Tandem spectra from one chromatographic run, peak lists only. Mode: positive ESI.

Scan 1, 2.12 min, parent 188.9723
[116.9280, 100]|[154.9319, 54]|[140.9618, 50]|[150.9764, 47]|[154.9592, 46]|[152.9501, 44]|[121.9700, 43]|[104.9600, 42]|[134.9410, 42]|[97.9958, 41]|[118.9707, 41]|[170.9636, 40]|[102.0282, 34]|[106.8854, 21]|[134.9619, 18]

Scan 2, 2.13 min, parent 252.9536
[234.9510, 100]|[216.9414, 66]|[198.9299, 51]|[118.9468, 32]|[109.0985, 32]|[170.9974, 31]|[174.9822, 31]|[199.9345, 31]|[236.9756, 29]|[234.8998, 28]|[252.9558, 28]|[178.9238, 27]|[115.9599, 26]|[166.9280, 24]|[208.9207, 24]|[150.0363, 22]|[171.9226, 22]|[200.9292, 22]|[168.9760, 21]|[182.9180, 20]|[218.9460, 19]|[124.0871, 18]

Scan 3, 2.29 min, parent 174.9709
[138.9531, 100]|[156.9628, 59]|[95.0743, 48]|[158.9813, 45]|[157.9568, 41]|[170.9688, 36]|[106.9657, 34]|[139.9459, 30]|[97.9584, 29]|[115.0503, 29]|[122.9501, 27]|[61.0642, 16]|[142.9830, 12]

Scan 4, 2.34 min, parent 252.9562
[234.9497, 100]|[198.9321, 69]|[198.9902, 30]|[226.7630, 28]|[204.9298, 27]|[238.9592, 27]|[235.9517, 26]|[165.9241, 26]|[211.0638, 25]|[224.0080, 25]|[197.0800, 24]|[138.9659, 23]|[178.9288, 23]|[199.9149, 23]|[175.9625, 22]|[200.9321, 19]|[212.9126, 19]|[186.9264, 18]|[180.9208, 18]|[182.9773, 18]|[208.9237, 17]|[174.9922, 17]

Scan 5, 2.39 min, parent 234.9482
[216.9439, 100]|[198.9292, 52]|[119.9649, 40]|[148.9486, 40]|[170.9585, 38]|[179.9263, 38]|[158.9236, 37]|[194.9066, 36]|[116.9302, 35]|[164.9743, 35]|[218.9371, 34]|[157.1272, 33]|[164.0400, 33]|[98.9795, 32]|[176.9115, 32]|[140.9578, 31]|[184.9614, 30]|[160.9397, 30]|[173.9909, 30]|[217.0007, 29]|[136.9204, 27]|[184.1394, 26]

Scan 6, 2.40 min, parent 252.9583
[198.9288, 100]|[234.9474, 79]|[156.9925, 49]|[236.9391, 40]|[193.0548, 39]|[216.9452, 39]|[203.9110, 36]|[134.9420, 35]|[214.8745, 35]|[140.9815, 33]|[199.9093, 33]|[218.9254, 32]|[174.9843, 32]|[202.9288, 32]|[179.9316, 31]|[235.9565, 30]|[185.8340, 29]|[191.9971, 29]|[210.1596, 29]|[252.9576, 29]|[173.9144, 26]|[217.9370, 26]

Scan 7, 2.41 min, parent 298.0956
[136.0641, 100]|[248.9215, 84]|[98.0746, 50]|[125.0622, 47]|[230.9268, 46]|[232.9121, 40]|[140.9294, 37]|[156.0910, 37]|[166.1241, 33]|[225.0905, 31]|[194.9065, 30]|[150.9666, 29]|[236.8960, 28]|[233.9551, 24]|[223.8917, 18]|[130.9731, 17]|[139.1582, 12]|[249.0063, 12]|[207.1695, 10]

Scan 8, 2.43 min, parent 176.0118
[156.9616, 100]|[138.9509, 67]|[158.9673, 57]|[140.9606, 55]|[120.9535, 42]|[133.9809, 41]|[132.0298, 38]|[166.9536, 37]|[106.9594, 37]|[92.9053, 36]|[105.0088, 35]|[132.9668, 35]|[136.9785, 34]|[90.9799, 34]|[118.8664, 33]|[137.9727, 32]|[120.9259, 31]|[122.9481, 31]|[157.9614, 29]|[128.9492, 28]|[117.0743, 27]|[150.1094, 24]

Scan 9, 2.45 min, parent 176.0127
[138.9537, 100]|[158.9665, 75]|[140.9607, 65]|[118.0390, 54]|[142.9806, 53]|[98.9616, 50]|[166.9536, 49]|[106.9636, 47]|[133.9790, 47]|[122.9592, 46]|[114.0959, 45]|[120.9529, 42]|[157.9640, 42]|[116.9753, 40]|[162.9862, 40]|[156.9663, 39]|[122.9531, 38]|[135.9439, 38]|[120.9368, 37]|[156.0089, 37]|[115.0759, 34]|[139.9552, 34]

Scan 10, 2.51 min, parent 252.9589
[198.9292, 100]|[234.9424, 58]|[216.9326, 53]|[182.9422, 36]|[236.9420, 36]|[235.9382, 34]|[200.9490, 33]|[132.9601, 31]|[213.9244, 30]|[218.9460, 29]|[98.9755, 29]|[182.9853, 29]|[232.9091, 27]|[252.9582, 25]|[152.9589, 24]|[139.0339, 22]|[158.9234, 21]|[208.9841, 21]|[156.9725, 21]|[199.9205, 20]|[109.0881, 10]|[221.0686, 8]

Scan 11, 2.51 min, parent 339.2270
[270.9095, 100]|[109.0985, 93]|[262.9236, 84]|[220.8792, 79]|[268.9181, 78]|[283.8932, 74]|[243.0531, 72]|[278.9118, 72]|[167.9866, 69]|[229.9359, 62]|[208.8546, 60]|[236.9022, 60]

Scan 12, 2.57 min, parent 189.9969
[171.9591, 100]|[103.0520, 50]|[137.9914, 50]|[174.9763, 50]|[116.9323, 42]|[122.9501, 35]|[118.8968, 33]|[123.9651, 25]|[152.9514, 24]|[131.9727, 23]

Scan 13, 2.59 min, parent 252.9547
[234.9509, 100]|[198.9235, 70]|[174.9789, 30]|[200.9320, 27]|[120.9565, 26]|[194.9065, 26]|[156.9575, 25]|[216.9406, 25]|[178.9237, 24]|[236.9296, 24]|[102.9669, 21]|[235.9472, 21]|[194.9287, 21]|[199.9260, 21]|[131.0871, 19]|[196.0139, 18]|[179.0063, 18]|[191.9391, 18]|[199.1669, 17]|[116.9280, 16]|[190.9615, 15]|[133.1551, 13]

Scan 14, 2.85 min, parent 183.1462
[138.9661, 100]|[96.9465, 41]|[106.9574, 39]|[118.9641, 39]|[125.9720, 39]|[148.9680, 39]|[133.9806, 38]|[174.9948, 38]|[136.9763, 37]|[152.9514, 36]|[97.9781, 33]|[134.9364, 32]|[102.9692, 29]|[114.0895, 27]|[116.9731, 27]|[98.9596, 25]|[174.9763, 25]|[104.9559, 20]|[126.9636, 8]

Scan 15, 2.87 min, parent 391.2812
[149.0234, 100]|[150.0248, 81]|[289.9309, 56]|[339.3982, 54]|[370.9279, 44]|[285.9323, 41]|[308.8908, 40]|[237.0645, 39]|[322.8876, 39]|[245.9566, 37]|[389.2021, 37]|[354.8981, 36]|[296.8754, 31]|[371.4494, 29]|[286.9799, 25]|[288.1375, 23]|[327.8635, 22]

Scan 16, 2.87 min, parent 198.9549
[174.9731, 100]|[120.9565, 48]|[138.9519, 43]|[140.9607, 35]|[192.9812, 28]|[176.9784, 27]|[185.9072, 27]|[134.9433, 26]|[156.9450, 25]|[156.9657, 25]|[167.0231, 25]|[152.9563, 23]|[145.0250, 21]|[169.8905, 21]|[157.0024, 20]|[158.9673, 20]|[163.0650, 20]|[157.9690, 19]|[178.9823, 19]

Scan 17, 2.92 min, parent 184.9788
[133.9786, 100]|[124.9768, 78]|[116.9729, 68]|[156.9749, 67]|[120.9556, 66]|[128.9638, 57]|[106.9595, 54]|[104.9579, 53]|[118.9661, 52]|[97.9721, 48]|[114.9564, 48]|[126.9613, 48]|[150.9616, 47]|[132.9416, 44]|[163.9634, 44]|[129.9706, 42]|[131.9750, 41]|[120.9806, 40]|[57.9342, 39]|[166.9794, 38]|[101.9497, 37]|[154.9839, 37]

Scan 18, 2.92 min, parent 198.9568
[174.9699, 100]|[156.9609, 71]|[138.9484, 63]|[158.9670, 55]|[117.0012, 51]|[150.9567, 46]|[174.9951, 46]|[140.9595, 45]|[134.9895, 44]|[170.9661, 38]|[138.9663, 36]|[192.9607, 35]|[122.9500, 33]|[96.9386, 32]|[178.9850, 32]|[150.9127, 31]|[176.9829, 31]|[175.9729, 31]|[147.1830, 28]|[138.9632, 27]|[141.0712, 27]|[177.9772, 27]

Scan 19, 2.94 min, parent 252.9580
[216.9457, 100]|[234.9513, 88]|[198.9285, 52]|[102.9731, 40]|[208.1589, 37]|[194.1679, 32]|[236.9534, 31]|[134.9432, 30]|[177.9187, 30]|[168.9241, 29]|[200.9352, 29]|[182.9824, 28]|[192.9413, 27]|[214.9530, 27]|[113.0014, 27]|[199.9289, 27]|[166.9664, 25]|[174.9946, 23]|[235.8401, 21]|[235.9685, 15]

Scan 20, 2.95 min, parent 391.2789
[149.0233, 100]|[337.1139, 38]|[360.8959, 32]|[226.8885, 30]|[269.2280, 30]|[306.9279, 30]|[358.8910, 26]|[157.0123, 25]|[190.9476, 24]|[260.9390, 24]|[110.9753, 22]|[143.0230, 22]|[198.9618, 22]|[322.9124, 22]|[318.8729, 21]|[352.8573, 21]|[152.9415, 20]|[150.9151, 20]|[389.1901, 20]|[284.8796, 19]|[375.2102, 18]|[371.8943, 16]

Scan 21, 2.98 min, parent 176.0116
[138.9511, 100]|[156.9608, 90]|[166.9691, 30]|[116.9344, 26]|[132.9118, 25]|[157.9565, 25]|[161.0583, 25]|[122.9567, 24]|[136.9529, 24]|[140.9624, 24]|[158.1141, 23]|[120.9565, 22]|[90.9799, 22]|[92.9026, 21]|[116.9753, 21]|[120.9412, 21]|[122.9417, 21]|[52.0331, 19]|[152.9538, 19]|[125.9831, 18]|[100.9534, 17]|[159.1142, 17]

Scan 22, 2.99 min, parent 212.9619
[133.9809, 100]|[168.9747, 57]|[97.9623, 52]|[138.9634, 49]|[142.9806, 44]|[169.0742, 43]|[174.9812, 42]|[104.9579, 38]|[105.9573, 37]|[152.9514, 37]|[156.9774, 34]|[158.9712, 33]|[176.9802, 29]|[150.9592, 27]|[134.9387, 26]|[100.9534, 21]|[185.0912, 5]

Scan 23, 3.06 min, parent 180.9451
[97.9691, 100]|[141.9685, 67]|[133.0288, 63]|[164.9727, 54]|[109.0672, 51]|[146.0094, 47]|[177.9772, 47]|[93.0149, 46]|[142.9544, 46]|[160.0117, 43]|[168.9914, 41]|[138.9868, 38]|[98.9576, 25]|[147.9736, 24]|[103.9631, 16]

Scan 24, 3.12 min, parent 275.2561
[212.9357, 100]|[222.0194, 54]|[182.9354, 53]|[198.9283, 43]|[199.8416, 38]|[204.9753, 38]|[218.9429, 35]|[223.8917, 35]|[252.9603, 35]|[234.9554, 32]|[235.0859, 32]|[191.9502, 31]|[250.8627, 31]|[159.9287, 30]|[245.9441, 29]|[273.1679, 29]|[161.0104, 25]|[255.7281, 15]

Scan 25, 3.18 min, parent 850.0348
[807.9972, 100]|[473.3986, 39]|[281.2433, 38]|[563.7232, 36]|[553.8526, 28]|[459.4121, 28]|[808.9655, 28]|[792.6794, 26]|[559.7089, 21]|[778.5713, 16]|[581.7801, 12]|[834.0618, 12]

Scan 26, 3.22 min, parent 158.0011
[97.9592, 100]|[152.9513, 94]|[142.9995, 59]|[104.9109, 58]|[134.9848, 58]|[155.9765, 55]|[106.9903, 41]|[115.9679, 36]|[124.9709, 28]|[136.1249, 25]|[120.9389, 24]

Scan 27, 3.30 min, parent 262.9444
[198.9298, 100]|[234.9523, 60]|[231.0326, 59]|[244.9334, 55]|[180.9769, 51]|[193.9657, 46]|[226.9306, 45]|[150.0217, 44]|[236.9296, 42]|[188.9398, 39]|[252.9634, 37]|[235.9564, 34]|[217.9398, 33]|[217.0739, 32]|[216.9448, 31]|[203.0336, 20]

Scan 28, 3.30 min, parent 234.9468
[198.9299, 100]|[170.9636, 44]|[131.0688, 41]|[138.9695, 41]|[203.9280, 41]|[155.9170, 40]|[136.0020, 40]|[110.0694, 39]|[178.9201, 39]|[147.1154, 35]|[162.1007, 35]|[105.9574, 34]|[151.0084, 34]|[154.9393, 34]|[105.0701, 34]|[174.9526, 34]|[199.9148, 34]|[123.0472, 31]|[200.9320, 29]|[115.9658, 27]|[161.9335, 26]|[172.9366, 25]

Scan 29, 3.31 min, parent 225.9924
[184.9692, 100]|[122.9677, 65]|[116.9732, 45]|[101.9498, 43]|[166.9614, 40]|[177.0782, 40]|[136.9320, 39]|[156.9750, 39]|[176.9988, 39]|[174.9804, 37]|[181.9421, 36]|[100.9677, 35]|[130.9572, 35]|[96.9386, 35]|[100.9572, 35]|[115.8630, 34]|[148.9509, 33]|[128.0716, 32]|[98.9616, 31]|[120.9587, 31]|[138.9685, 30]|[140.9814, 29]

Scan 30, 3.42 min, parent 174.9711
[174.9709, 100]|[138.9503, 64]|[156.9628, 41]|[85.9485, 27]|[162.9785, 26]|[114.0915, 26]|[133.9762, 25]|[134.9478, 24]|[140.9625, 24]|[100.9594, 23]|[130.0635, 23]|[94.9055, 22]|[140.9411, 21]|[48.8961, 21]|[173.0072, 20]|[104.9028, 20]|[116.9710, 20]|[156.9050, 19]|[158.9711, 19]|[96.9934, 18]|[146.0646, 18]|[118.9640, 17]

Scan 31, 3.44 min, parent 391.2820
[149.0242, 100]|[231.8410, 49]|[233.2311, 43]|[152.9563, 40]|[193.0022, 39]|[328.9672, 39]|[250.0972, 35]|[288.8102, 35]|[129.1007, 32]|[150.0240, 31]|[157.0323, 27]|[276.9308, 27]|[308.9258, 27]|[258.1336, 26]|[310.1514, 26]|[320.8772, 26]|[192.0549, 25]|[238.8759, 24]|[324.9975, 23]|[137.0974, 22]|[222.1113, 22]|[327.8923, 21]

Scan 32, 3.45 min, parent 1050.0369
[129.0516, 100]|[943.9869, 92]|[1005.9617, 55]|[530.1484, 46]|[835.0621, 44]|[882.9019, 36]|[503.0981, 33]|[732.2003, 33]|[1024.9888, 30]|[950.4842, 29]|[943.9055, 28]|[998.6525, 26]|[819.8049, 18]

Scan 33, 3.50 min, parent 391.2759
[149.0219, 100]|[276.8702, 27]|[137.1300, 20]|[187.0922, 20]|[276.8447, 20]|[310.3582, 19]|[265.3332, 18]|[170.0150, 17]|[215.9522, 17]|[388.8959, 17]|[228.1345, 16]|[235.9625, 16]|[248.0054, 16]|[371.1311, 16]|[109.0652, 15]|[219.0725, 15]|[278.0282, 15]|[287.9889, 15]|[289.1723, 15]|[328.1843, 15]|[389.2728, 15]|[270.1989, 15]

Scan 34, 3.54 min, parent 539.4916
[395.4869, 100]|[457.8432, 69]|[451.4944, 66]|[181.1240, 65]|[343.0266, 63]|[282.8843, 55]|[171.1144, 52]|[195.1064, 52]|[384.0751, 52]|[455.8141, 49]|[207.0032, 48]|[368.1156, 48]|[339.9812, 47]|[406.9874, 47]|[442.4894, 46]|[440.2190, 44]|[448.8761, 44]|[245.1175, 42]|[421.9875, 39]|[495.2404, 39]|[533.9355, 39]|[116.0322, 38]

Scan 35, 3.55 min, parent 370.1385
[352.1348, 100]|[370.1364, 59]|[354.1463, 29]|[228.1073, 25]|[123.1177, 23]|[343.2110, 22]|[327.1104, 20]|[254.1041, 18]|[214.0173, 18]|[115.0908, 17]|[251.9039, 17]|[95.0665, 17]|[251.1116, 17]|[271.0959, 17]|[351.9419, 17]|[318.8658, 16]|[213.0430, 16]|[223.8677, 16]|[347.2196, 16]|[309.0940, 15]|[321.9189, 15]|[355.1753, 15]

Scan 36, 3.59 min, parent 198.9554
[174.9738, 100]|[156.9779, 87]|[186.0700, 84]|[138.9572, 83]|[157.0776, 83]|[117.0593, 78]|[175.0738, 47]|[120.9543, 45]|[102.9489, 44]|[187.0703, 43]|[106.9903, 41]|[134.9433, 41]|[116.9753, 40]|[175.9966, 39]|[91.0540, 39]|[156.9622, 39]|[158.9667, 39]|[131.0574, 38]|[119.0618, 37]|[177.9958, 37]|[170.9661, 36]|[139.9505, 35]

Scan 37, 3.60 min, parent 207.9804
[176.9802, 100]|[120.9521, 80]|[107.0851, 51]|[109.0007, 47]|[156.9724, 45]|[173.0544, 43]|[160.9522, 42]|[140.9665, 41]|[174.9890, 41]|[113.9662, 39]|[178.0542, 39]|[178.9263, 35]|[192.9607, 35]|[143.0020, 33]|[130.0613, 24]|[166.9588, 15]|[67.0585, 5]

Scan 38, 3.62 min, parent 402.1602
[400.1455, 100]|[385.1555, 89]|[340.1283, 65]|[384.1630, 57]|[153.0720, 51]|[316.0928, 50]|[250.1004, 50]|[384.1105, 49]|[254.8790, 48]|[129.0713, 46]|[331.8760, 46]|[370.1540, 45]|[266.0892, 42]|[268.1092, 42]|[358.8874, 40]|[120.0891, 38]|[365.1585, 38]|[400.1722, 37]|[153.0523, 36]|[207.0463, 36]|[283.1792, 35]|[253.8569, 33]

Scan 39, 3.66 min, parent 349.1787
[349.1833, 100]|[120.0826, 32]|[249.8896, 31]|[187.1086, 28]|[300.9081, 28]|[237.2146, 28]|[185.7932, 27]|[272.8982, 27]|[322.2191, 27]|[321.1121, 25]|[172.9392, 25]|[249.9336, 25]|[108.0449, 24]|[153.0671, 24]|[192.8778, 24]|[213.0344, 23]|[229.0794, 22]|[284.0674, 20]|[190.1263, 19]|[316.9532, 19]|[109.0818, 17]|[228.2728, 14]

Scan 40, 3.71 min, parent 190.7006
[134.9410, 100]|[152.9542, 47]|[144.0846, 44]|[169.0328, 43]|[115.9679, 41]|[94.9967, 40]|[105.9491, 40]|[157.0123, 38]|[160.9699, 38]|[172.9261, 38]|[118.0779, 37]|[111.0068, 36]|[134.0523, 36]|[116.9280, 33]|[166.0214, 32]|[130.0591, 29]|[108.9384, 28]|[152.0616, 28]|[167.9813, 27]|[123.9540, 26]|[131.9635, 24]|[121.9326, 21]

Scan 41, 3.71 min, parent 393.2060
[149.0253, 100]|[340.8958, 45]|[150.0289, 44]|[338.9033, 39]|[119.0466, 38]|[223.0496, 36]|[236.1704, 34]|[180.0970, 33]|[260.0686, 33]|[194.0599, 32]|[332.3801, 32]|[340.2016, 32]|[289.1012, 31]|[343.1780, 30]|[167.0334, 29]|[297.1943, 29]|[166.9973, 28]|[391.2426, 28]|[309.1707, 27]|[351.1286, 27]|[346.8676, 26]|[154.0536, 26]

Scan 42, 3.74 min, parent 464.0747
[448.0753, 100]|[251.1139, 75]|[382.0241, 61]|[129.1053, 49]|[319.6734, 48]|[215.1476, 47]|[327.1216, 46]|[392.8388, 45]|[190.9918, 42]|[446.0667, 42]|[135.0821, 41]|[302.0901, 41]|[336.0005, 41]|[458.2186, 41]|[314.0967, 39]|[160.0370, 38]|[277.0866, 37]|[303.0941, 37]|[306.8793, 37]|[136.0717, 36]|[253.1091, 36]|[384.0252, 36]

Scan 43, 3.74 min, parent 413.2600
[384.1653, 100]|[354.8682, 43]|[116.0752, 42]|[341.2489, 41]|[266.9178, 40]|[328.9348, 40]|[311.3655, 36]|[338.0247, 36]|[189.0275, 33]|[350.8528, 31]|[282.8947, 31]|[370.8705, 29]|[266.0438, 29]|[319.0936, 28]|[270.1467, 27]|[357.2003, 27]|[378.2083, 26]|[103.9815, 26]|[174.9184, 26]|[225.0846, 25]|[250.0312, 25]|[335.8984, 25]

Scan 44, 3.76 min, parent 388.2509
[386.1703, 100]|[149.0223, 71]|[354.1411, 51]|[159.0792, 34]|[131.0894, 34]|[133.0840, 31]|[328.0294, 31]|[165.0152, 30]|[386.0439, 30]|[280.9030, 29]|[325.2380, 29]|[270.8406, 25]|[205.0921, 24]|[270.9291, 24]|[173.1357, 24]|[233.0276, 24]|[211.0984, 23]|[247.0973, 23]|[306.8828, 22]|[110.0673, 22]|[137.0858, 21]|[345.2016, 21]

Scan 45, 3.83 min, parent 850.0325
[808.0068, 100]|[129.0533, 23]|[756.2861, 22]|[739.0997, 19]|[519.8107, 18]|[714.6957, 17]|[810.0499, 17]|[631.3271, 16]|[640.6983, 16]|[370.0400, 16]|[634.2360, 15]|[742.2956, 15]|[500.8065, 15]|[808.9894, 14]|[776.6180, 13]|[435.1687, 13]|[811.1096, 12]|[808.0685, 11]|[685.1575, 10]|[812.4705, 9]|[550.2100, 8]|[351.8079, 5]

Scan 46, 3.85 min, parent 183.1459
[138.9631, 100]|[116.9272, 83]|[115.9722, 54]|[114.9542, 49]|[107.0871, 43]|[143.0139, 43]|[110.0631, 42]|[133.9820, 41]|[156.9725, 41]|[176.9802, 41]|[124.9799, 40]|[174.9757, 39]|[96.9935, 37]|[100.9274, 37]|[134.9387, 37]|[175.9861, 35]|[160.9043, 35]|[84.9588, 34]|[97.9583, 34]|[153.9450, 33]|[98.9610, 32]|[120.9543, 32]

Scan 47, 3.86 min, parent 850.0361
[807.9961, 100]|[809.0261, 48]|[809.0114, 34]|[426.9207, 30]|[612.2399, 27]|[695.0344, 27]|[504.0674, 24]|[717.9127, 24]|[722.7416, 23]|[803.1138, 22]|[698.7640, 22]|[808.3962, 19]|[106.0742, 16]|[527.2424, 8]|[808.0907, 6]|[592.7528, 4]

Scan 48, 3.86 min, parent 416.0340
[414.0430, 100]|[414.1624, 66]|[339.9851, 54]|[330.0149, 49]|[269.9732, 47]|[335.8581, 47]|[300.9288, 45]|[271.9193, 43]|[355.1439, 43]|[344.2813, 42]|[393.0241, 42]|[149.0262, 41]|[348.0325, 41]|[370.3761, 40]|[95.0530, 39]|[154.9938, 39]|[269.1073, 39]|[237.9816, 38]|[413.2149, 38]|[185.0966, 37]|[233.1460, 37]|[182.0763, 37]

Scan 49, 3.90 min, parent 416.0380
[416.0432, 100]|[414.0468, 88]|[414.1641, 45]|[354.1477, 28]|[355.1472, 18]|[302.0955, 17]|[316.9073, 14]|[368.3911, 13]|[166.0805, 13]|[296.8510, 13]|[280.9298, 12]|[294.8796, 12]|[223.1038, 12]|[353.0035, 11]|[378.1696, 11]|[199.9008, 11]|[341.9184, 11]|[163.0295, 11]|[255.1080, 11]|[313.2038, 11]|[334.1169, 11]|[340.8703, 11]

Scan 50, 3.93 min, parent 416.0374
[414.0470, 100]|[414.1665, 28]|[354.1485, 17]|[414.1219, 8]|[355.1452, 8]|[250.0951, 8]|[237.0095, 7]|[200.1486, 6]|[173.1305, 6]|[264.1094, 6]|[330.0911, 6]|[341.9810, 6]|[227.8402, 6]|[327.2189, 6]|[353.1644, 6]|[378.8705, 6]|[263.1625, 6]|[306.8864, 6]|[236.1339, 6]|[313.2121, 6]|[265.0903, 6]|[378.1542, 6]

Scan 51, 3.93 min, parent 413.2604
[354.1465, 100]|[283.1425, 29]|[256.0594, 29]|[282.1688, 27]|[297.1273, 27]|[386.0597, 27]|[251.1066, 26]|[262.0755, 26]|[326.1469, 26]|[355.0014, 26]|[307.1236, 26]|[342.9239, 26]|[365.9998, 26]|[320.0117, 25]|[304.0167, 24]|[142.0944, 24]|[313.8676, 24]|[327.1361, 24]|[303.1012, 23]|[320.8484, 23]|[357.0345, 23]|[314.8310, 23]

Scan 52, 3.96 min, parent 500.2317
[180.0999, 100]|[129.1031, 56]|[213.0085, 54]|[359.9782, 53]|[444.7916, 53]|[338.3763, 52]|[393.0521, 51]|[404.4063, 51]|[143.0688, 49]|[324.0906, 49]|[380.1773, 49]|[257.0764, 48]|[182.0954, 47]|[274.1525, 46]|[316.1638, 45]|[420.8564, 44]|[139.0926, 43]|[303.1359, 43]|[446.1653, 43]|[314.1322, 42]|[497.0323, 41]|[162.9432, 40]

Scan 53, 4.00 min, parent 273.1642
[184.1165, 100]|[185.1190, 88]|[216.9392, 61]|[186.1164, 58]|[140.9177, 57]|[144.9796, 55]|[186.0946, 53]|[123.0848, 52]|[196.1033, 52]|[200.1035, 52]|[214.0759, 52]|[199.1530, 49]|[217.1005, 49]|[245.9412, 49]|[119.0815, 48]|[198.9396, 47]|[166.9101, 44]|[201.1043, 44]|[234.9613, 44]|[254.1553, 41]|[125.9944, 40]|[171.1095, 40]

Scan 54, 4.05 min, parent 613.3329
[460.0268, 100]|[163.0295, 96]|[342.1686, 87]|[512.5350, 87]|[436.8476, 85]|[513.8109, 85]|[267.1227, 80]|[392.0818, 78]|[307.1444, 76]|[413.2838, 75]|[527.3295, 75]|[371.2271, 73]|[396.0010, 73]|[406.7951, 73]|[502.9153, 73]|[504.2151, 69]|[476.0831, 67]|[225.1144, 64]|[565.2508, 64]|[151.0742, 62]|[230.9238, 62]|[264.0866, 62]

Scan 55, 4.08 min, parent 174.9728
[174.9715, 100]|[156.9575, 28]|[158.9536, 24]|[107.0871, 23]|[116.9288, 23]|[133.9763, 22]|[134.9387, 21]|[138.9538, 21]|[146.0334, 20]|[132.0435, 19]|[120.9390, 19]|[96.9817, 16]|[140.9624, 15]|[70.0909, 14]|[79.9122, 14]

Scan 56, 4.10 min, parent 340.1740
[308.9048, 100]|[279.9131, 94]|[242.8606, 88]|[221.1483, 86]|[281.9212, 77]|[120.0825, 73]|[254.1487, 73]|[233.8942, 70]|[311.1371, 67]|[217.0709, 66]|[237.9539, 64]|[272.8456, 64]|[312.9759, 64]|[251.9104, 62]|[281.2433, 55]|[313.1907, 55]|[230.9237, 53]|[258.8535, 52]|[278.8286, 52]|[191.0220, 48]|[250.0815, 47]|[266.8917, 47]

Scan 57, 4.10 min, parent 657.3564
[108.0429, 100]|[359.1023, 84]|[377.0864, 82]|[225.1591, 80]|[412.8427, 75]|[441.0423, 73]|[589.3366, 73]|[243.1336, 67]|[270.1171, 67]|[581.7416, 67]|[191.0467, 65]|[581.1753, 65]|[466.8391, 64]|[177.1100, 62]|[621.2852, 62]|[309.1042, 60]|[443.8640, 58]|[482.2433, 58]|[369.8592, 53]|[464.8158, 53]|[655.3196, 51]|[493.9615, 49]

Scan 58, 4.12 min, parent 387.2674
[205.1299, 100]|[319.9083, 24]|[336.8803, 22]|[336.3545, 21]|[254.8791, 20]|[223.1419, 20]|[196.1338, 19]|[217.0153, 18]|[178.1200, 18]|[201.0901, 17]|[228.0925, 17]|[121.0989, 17]|[211.0637, 17]|[266.0893, 16]|[303.0249, 16]|[101.9498, 15]|[179.0855, 15]|[328.9529, 15]|[255.1143, 15]|[306.8968, 15]|[181.1591, 14]|[321.3338, 14]

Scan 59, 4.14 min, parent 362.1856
[362.1896, 100]|[133.0840, 45]|[317.1837, 33]|[166.0933, 31]|[205.1337, 28]|[347.1606, 27]|[193.1461, 26]|[262.1238, 25]|[283.9904, 25]|[132.1008, 24]|[296.7486, 24]|[301.2259, 24]|[117.0550, 23]|[244.1434, 23]|[176.0706, 23]|[183.1549, 23]|[305.8865, 23]|[120.0826, 22]|[262.1463, 22]|[311.3619, 22]|[221.1396, 22]|[248.9843, 22]

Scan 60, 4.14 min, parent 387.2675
[205.1341, 100]|[178.1233, 17]|[206.1359, 16]|[183.0795, 15]|[239.0945, 13]|[143.0306, 12]|[225.1294, 11]|[129.1098, 10]|[274.8878, 10]|[277.9486, 10]|[230.1381, 10]|[200.1964, 10]|[272.9772, 10]|[93.9945, 9]|[179.1235, 9]|[233.1096, 9]|[307.3712, 9]|[147.1782, 9]|[133.0656, 9]|[109.0673, 9]|[189.0220, 9]|[255.1684, 9]

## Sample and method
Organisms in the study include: Acropora, Porites
Instrument: maXis
Study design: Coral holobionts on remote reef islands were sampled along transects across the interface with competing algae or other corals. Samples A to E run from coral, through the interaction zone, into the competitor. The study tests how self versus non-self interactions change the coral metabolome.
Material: coral or algae tissue disc
Transect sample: D
Extract: 70% methanol
Method: maXis qTOF positive mode
Setting: Malden island
Study: Southern Line Islands Coral Interactions metabolome
